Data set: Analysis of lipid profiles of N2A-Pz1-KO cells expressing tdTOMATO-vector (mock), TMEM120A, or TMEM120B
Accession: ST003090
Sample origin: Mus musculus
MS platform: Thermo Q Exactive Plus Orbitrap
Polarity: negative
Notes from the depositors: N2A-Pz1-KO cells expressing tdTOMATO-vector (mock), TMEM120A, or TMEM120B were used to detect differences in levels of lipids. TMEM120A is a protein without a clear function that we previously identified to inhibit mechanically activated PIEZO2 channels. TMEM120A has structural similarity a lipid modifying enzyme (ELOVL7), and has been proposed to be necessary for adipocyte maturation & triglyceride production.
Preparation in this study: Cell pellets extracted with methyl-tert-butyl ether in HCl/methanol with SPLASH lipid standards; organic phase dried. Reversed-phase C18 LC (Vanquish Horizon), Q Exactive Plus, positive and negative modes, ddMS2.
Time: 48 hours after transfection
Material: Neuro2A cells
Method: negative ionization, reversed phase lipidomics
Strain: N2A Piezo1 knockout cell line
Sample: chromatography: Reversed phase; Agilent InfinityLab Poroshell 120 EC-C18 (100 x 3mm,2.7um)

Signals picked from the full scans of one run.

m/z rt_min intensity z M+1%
802.5990 13.65 5.0e6 1 50
599.5002 13.65 2.8e6 1 48
1552.1521 13.65 1.7e6 1 81
900.5972 13.67 3.6e6 1 49
794.5498 13.67 9.9e5 - -
1263.8325 13.67 8.0e5 1 85
1578.1659 13.68 4.0e6 1 102
572.4815 13.68 2.1e6 1 43
821.5683 13.68 9.8e5 1 48
818.5930 13.70 1.3e8 1 50
879.6554 13.70 1.8e6 1 28
880.6102 13.70 1.4e6 1 49
658.5414 13.70 7.5e5 1 51
596.5257 13.71 2.0e7 1 38
409.4050 13.71 3.1e6 1 29
826.5977 13.71 1.6e6 1 52
407.3893 13.71 1.5e6 - -
536.5044 13.71 6.9e5 1 43
1175.7782 13.72 2.6e6 1 76
818.6332 13.72 7.4e5 1 51
744.5568 13.72 7.1e5 1 57
815.6307 13.72 7.1e5 1 59
878.6520 13.74 3.1e6 - -
674.5145 13.74 2.6e6 1 46
804.2950 13.74 1.7e6 1 33
690.5093 13.74 1.6e6 1 49
728.5236 13.74 1.3e6 - -
818.3425 13.74 1.3e6 - -
748.5314 13.75 4.2e6 1 53
1604.1802 13.75 2.3e6 1 108
880.3267 13.77 1.5e7 1 37
740.5243 13.77 9.4e6 1 49
325.1841 13.77 2.1e6 - -
752.5260 13.77 9.8e5 1 52
778.5419 13.77 7.0e5 - -
818.3102 13.78 3.1e8 1 34
794.2661 13.78 4.5e7 1 32
700.5298 13.78 5.4e6 1 44
265.1478 13.78 2.7e6 - -
774.5465 13.78 1.2e6 1 80
852.6155 13.78 1.1e6 1 67
1042.5607 13.78 9.5e5 1 60
297.1529 13.78 8.1e5 1 26
523.0205 13.78 7.8e5 - -
819.2727 13.78 7.4e5 - -
716.5246 13.79 5.6e7 1 43
724.5295 13.79 1.5e7 1 45
821.2840 13.79 9.8e6 1 34
353.3423 13.79 3.4e6 1 23
312.2908 13.79 2.1e6 1 24
1014.5302 13.79 9.9e5 1 58
622.5417 13.79 9.3e5 - -
1631.1982 13.79 9.1e5 1 44
423.4206 13.79 9.1e5 1 39
990.2673 13.79 6.4e5 1 37
844.6104 13.81 6.2e7 1 51
868.6105 13.81 4.0e6 1 53
1606.1870 13.81 1.2e6 - -
829.6169 13.81 9.5e5 - -
927.6160 13.81 9.3e5 - -
904.6667 13.81 7.6e5 1 56
893.6111 13.81 6.9e5 - -
906.6258 13.81 6.4e5 1 71
750.5471 13.82 7.3e6 1 51
311.1686 13.83 2.1e6 - -
1630.1935 13.83 8.6e5 - -
816.6143 13.83 6.1e5 - -
742.5398 13.85 5.2e7 1 47
790.5414 13.85 2.7e7 1 48
312.2907 13.85 1.6e6 1 32
806.5948 13.85 9.0e5 - -
1502.1167 13.85 8.7e5 1 112
1538.1731 13.85 6.4e5 1 64
926.6126 13.86 1.4e6 - -
339.1997 13.86 1.4e6 1 25
1552.1284 13.86 6.6e5 1 86
1526.1155 13.86 6.5e5 1 80
895.6294 13.87 8.8e5 - -
766.5417 13.89 6.0e7 1 48
778.5991 13.89 1.9e7 1 46
832.6085 13.89 3.7e6 1 54
828.6134 13.89 1.8e6 - -
848.5457 13.89 7.0e5 1 56
732.5567 13.90 7.2e5 1 63
1564.1876 13.90 7.1e5 1 125
595.5417 13.92 9.6e5 1 47
824.5432 13.93 6.5e5 - -
804.6144 13.94 5.5e7 1 48
792.5576 13.94 1.4e7 1 53
676.5303 13.94 1.6e6 1 41
730.5400 13.94 1.4e6 1 51
894.6262 13.94 1.3e6 - -
790.5990 13.94 1.3e6 1 55
866.6311 13.94 8.1e5 1 51
1590.2015 13.94 8.0e5 1 87
754.5420 13.94 7.7e5 1 61
1512.1371 13.94 7.1e5 1 119
1550.2089 13.96 9.6e5 1 85
816.5567 13.96 6.5e5 1 64
859.6292 13.97 8.6e5 1 33
